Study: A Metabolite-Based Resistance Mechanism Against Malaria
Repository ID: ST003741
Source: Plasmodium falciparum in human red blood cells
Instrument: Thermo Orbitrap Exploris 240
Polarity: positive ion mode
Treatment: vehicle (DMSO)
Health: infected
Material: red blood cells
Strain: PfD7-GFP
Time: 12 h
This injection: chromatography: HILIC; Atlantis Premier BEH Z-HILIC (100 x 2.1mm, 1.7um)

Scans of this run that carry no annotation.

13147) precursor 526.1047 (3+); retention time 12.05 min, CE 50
ProductMz: 415.870, 1157.711, 168.722, 563.186, 596.726, 234.454
I: 999, 984, 913, 885, 862, 842

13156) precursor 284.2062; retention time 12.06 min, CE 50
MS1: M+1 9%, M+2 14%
ProductMz: 181.922, 207.478, 157.378, 98.537, 77.633, 88.757, 139.544, 143.500, 82.845
I: 999, 972, 924, 915, 906, 858, 852, 836, 815

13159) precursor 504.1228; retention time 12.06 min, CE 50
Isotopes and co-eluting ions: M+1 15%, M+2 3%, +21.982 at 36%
ProductMz: 110.071, 156.076, 137.046, 272.865
I: 999, 671, 227, 101

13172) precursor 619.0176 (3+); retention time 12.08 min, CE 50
ProductMz: 185.165, 500.066, 361.712, 1196.624, 185.786, 348.648
I: 999, 734, 726, 585, 576, 570

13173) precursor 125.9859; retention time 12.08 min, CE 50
ProductMz: 108.044, 84.960, 59.929, 94.990
I: 999, 797, 630, 592

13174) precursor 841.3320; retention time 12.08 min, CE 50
ProductMz: 625.442, 512.369, 476.153
I: 999, 934, 918

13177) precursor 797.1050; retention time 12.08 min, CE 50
ProductMz: 426.725
I: 999

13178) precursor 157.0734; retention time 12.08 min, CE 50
ProductMz: 111.075, 110.071, 84.064, 94.048, 96.063, 83.061
I: 999, 252, 97, 73, 71, 45

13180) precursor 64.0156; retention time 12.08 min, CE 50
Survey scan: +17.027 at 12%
ProductMz: 41.774, 52.947
I: 999, 946

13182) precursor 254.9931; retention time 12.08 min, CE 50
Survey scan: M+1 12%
ProductMz: 155.998, 183.010, 164.999, 224.994, 90.018
I: 999, 720, 657, 366, 342

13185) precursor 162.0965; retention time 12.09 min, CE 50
ProductMz: 115.088, 162.097, 87.074, 100.077, 98.061
I: 999, 140, 110, 77, 75

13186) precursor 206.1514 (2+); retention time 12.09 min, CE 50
ProductMz: 206.152, 84.081, 58.065, 70.065, 60.081, 241.154, 184.157, 128.106, 183.148, 203.791
I: 999, 388, 374, 196, 129, 116, 68, 52, 37, 29

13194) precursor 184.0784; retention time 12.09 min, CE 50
ProductMz: 72.081, 96.080, 86.096, 113.108
I: 999, 765, 708, 653

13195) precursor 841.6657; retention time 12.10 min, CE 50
ProductMz: 618.921, 569.738
I: 999, 833

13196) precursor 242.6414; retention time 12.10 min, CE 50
ProductMz: 84.081, 88.039, 58.065, 240.173, 239.765
I: 999, 746, 569, 500, 337

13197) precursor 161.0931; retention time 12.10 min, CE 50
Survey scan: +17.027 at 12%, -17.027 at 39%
ProductMz: 114.085, 115.088, 161.093, 44.046, 140.038, 86.071
I: 999, 216, 155, 104, 103, 102

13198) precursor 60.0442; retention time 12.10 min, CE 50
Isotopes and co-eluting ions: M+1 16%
ProductMz: 60.044, 43.018, 42.034
I: 999, 333, 18

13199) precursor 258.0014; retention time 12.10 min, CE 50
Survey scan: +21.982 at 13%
ProductMz: 168.007, 168.991, 65.351, 164.153, 100.282
I: 999, 367, 283, 255, 246

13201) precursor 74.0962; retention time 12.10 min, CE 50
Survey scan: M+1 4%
ProductMz: 74.096, 46.065
I: 999, 101

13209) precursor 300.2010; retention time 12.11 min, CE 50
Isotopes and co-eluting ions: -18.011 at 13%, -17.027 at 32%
ProductMz: 89.059, 155.434, 68.217
I: 999, 940, 793

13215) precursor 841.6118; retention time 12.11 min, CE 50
ProductMz: 3973.301, 4105.787, 3098.175
I: 999, 939, 925

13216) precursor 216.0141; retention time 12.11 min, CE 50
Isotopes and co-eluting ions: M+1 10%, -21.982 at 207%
ProductMz: 61.632, 68.509, 56.508, 164.706, 189.786
I: 999, 920, 899, 863, 817

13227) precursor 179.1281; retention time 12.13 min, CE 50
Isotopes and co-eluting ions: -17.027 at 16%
ProductMz: 84.081, 70.065, 66.053, 165.045
I: 999, 663, 469, 442

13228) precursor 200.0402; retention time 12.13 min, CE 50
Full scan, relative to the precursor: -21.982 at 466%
ProductMz: 200.040, 116.489, 80.356
I: 999, 290, 276

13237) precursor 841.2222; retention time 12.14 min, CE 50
ProductMz: 792.197, 616.027, 544.036, 443.875, 658.904, 595.492, 431.077, 413.626, 802.798, 701.194
I: 999, 944, 917, 915, 910, 889, 880, 845, 842, 836

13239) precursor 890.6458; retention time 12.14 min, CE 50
ProductMz: 767.435, 857.132, 623.732, 839.395, 636.834, 888.270, 607.237, 852.636, 538.096, 638.730
I: 999, 980, 875, 867, 857, 809, 799, 795, 789, 781

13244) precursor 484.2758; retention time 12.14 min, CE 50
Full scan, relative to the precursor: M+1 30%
ProductMz: 84.080, 484.277, 58.065, 139.167, 208.943
I: 999, 612, 546, 107, 103

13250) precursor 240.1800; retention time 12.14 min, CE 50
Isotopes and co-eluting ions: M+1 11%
ProductMz: 166.029, 168.045, 65.957, 103.871
I: 999, 722, 356, 350

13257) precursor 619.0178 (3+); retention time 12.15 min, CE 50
ProductMz: 1008.162, 153.067, 334.225
I: 999, 981, 853

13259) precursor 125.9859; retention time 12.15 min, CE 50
ProductMz: 108.044, 84.960, 118.062, 42.961, 41.034
I: 999, 540, 489, 485, 478
